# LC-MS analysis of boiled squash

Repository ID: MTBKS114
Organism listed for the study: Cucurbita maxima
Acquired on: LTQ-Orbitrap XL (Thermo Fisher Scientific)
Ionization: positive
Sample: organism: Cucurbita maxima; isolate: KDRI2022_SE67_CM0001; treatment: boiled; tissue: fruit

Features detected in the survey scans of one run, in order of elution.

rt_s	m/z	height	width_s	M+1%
2682	327.078	6.4e4	11	-
2682	732.554	6.0e4	376	-
2683	774.565	1.6e5	111	-
2686	235.191	1.2e5	46	13
2696	235.176	2.8e5	54	-
2697	534.936	9.9e4	34	-
2699	267.172	8.3e4	11	-
2705	358.980	4.5e5	22	11
2706	655.031	1.3e5	11	-
2711	570.305	1.0e5	62	-
2716	1120.691	4.2e5	57	26
2716	1118.723	3.8e5	162	58
2716	337.274	7.6e4	51	31
2716	325.113	6.3e4	54	-
2716	843.454	6.3e4	45	-
2717	235.185	3.8e5	25	-
2717	378.044	2.0e5	6	-
2717	1103.703	1.7e5	564	-
2717	939.605	1.6e5	49	61
2717	1360.740	1.4e5	48	165
2717	376.047	1.1e5	69	-
2717	656.525	9.2e4	42	47
2717	578.292	8.0e4	62	71
2717	487.166	7.9e4	46	24
2717	570.807	7.4e4	60	-
2717	235.163	6.5e4	39	-
2719	777.552	3.3e5	49	57
2719	759.541	1.1e5	51	46
2719	908.165	7.6e4	28	-
2719	907.496	6.6e4	23	54
2720	597.488	1.4e5	52	47
2720	380.041	1.0e5	268	-
2720	581.789	8.8e4	51	-
2722	1126.649	1.1e5	62	-
2725	1362.244	1.0e5	55	-
2725	907.830	9.2e4	38	-
2731	124.087	7.3e4	65	-
2740	295.227	6.8e4	12	-
2742	776.233	9.1e4	95	-
2746	235.175	3.3e5	17	-
2746	376.029	1.1e5	77	-
2750	235.191	1.2e5	38	-
2750	498.346	7.0e4	23	-
2751	670.429	9.9e4	14	30
2754	235.185	3.1e5	48	-
2756	235.168	1.3e5	14	-
2756	1104.614	6.6e4	26	60
2757	518.322	1.7e5	23	28
2757	235.193	1.1e5	9	-
2757	307.987	6.1e4	15	-
2773	618.428	8.0e4	11	40
2774	522.355	5.7e5	23	28
2774	583.415	1.0e5	12	44
2774	535.271	9.2e4	11	-
2777	376.027	7.7e4	42	-
2779	235.185	4.4e5	37	10
2779	235.186	3.1e5	14	15
2779	376.046	1.1e5	25	16
2783	146.980	5.9e5	203	-
2783	781.557	5.6e5	181	-
2783	716.523	1.1e5	127	43
2783	778.536	9.4e4	106	47
2783	803.539	6.1e4	129	-
2786	378.043	1.8e5	22	-
2790	782.554	6.3e4	26	-
2796	235.176	3.1e5	14	-
2796	541.334	8.2e4	12	24
2796	748.476	6.4e4	23	-
2797	527.204	6.6e4	9	46
2799	235.175	2.6e5	17	-
2808	236.178	2.6e5	582	-
2808	802.536	1.3e5	153	-
2810	235.175	3.1e5	35	-
2810	383.204	1.3e5	11	16
2810	376.029	7.4e4	18	-
2816	1110.625	1.0e5	15	-
2817	1227.674	1.2e5	220	24
2819	235.199	6.6e4	9	-
2822	708.468	1.3e5	286	-
2828	534.936	8.8e4	28	-
2832	574.491	1.6e5	198	-
2832	835.524	1.0e5	162	-
2839	541.334	8.7e4	12	27
2839	378.022	6.2e4	83	-
2843	380.041	9.1e4	89	-
2843	857.506	7.3e4	226	-
2845	378.042	1.5e5	11	-
2845	583.414	1.4e5	37	45
2846	235.175	3.4e5	37	-
2846	485.287	6.2e4	50	37
2848	376.026	8.9e4	47	-
2849	573.488	3.7e5	214	-
2849	725.495	9.0e4	300	27
2854	235.176	2.9e5	23	-
2854	1441.792	6.9e4	256	-
2855	235.169	1.3e5	34	-
2858	851.548	1.5e5	178	-
2858	279.159	1.4e5	14	13
2858	535.271	6.8e4	14	-
2861	855.500	5.8e5	221	48
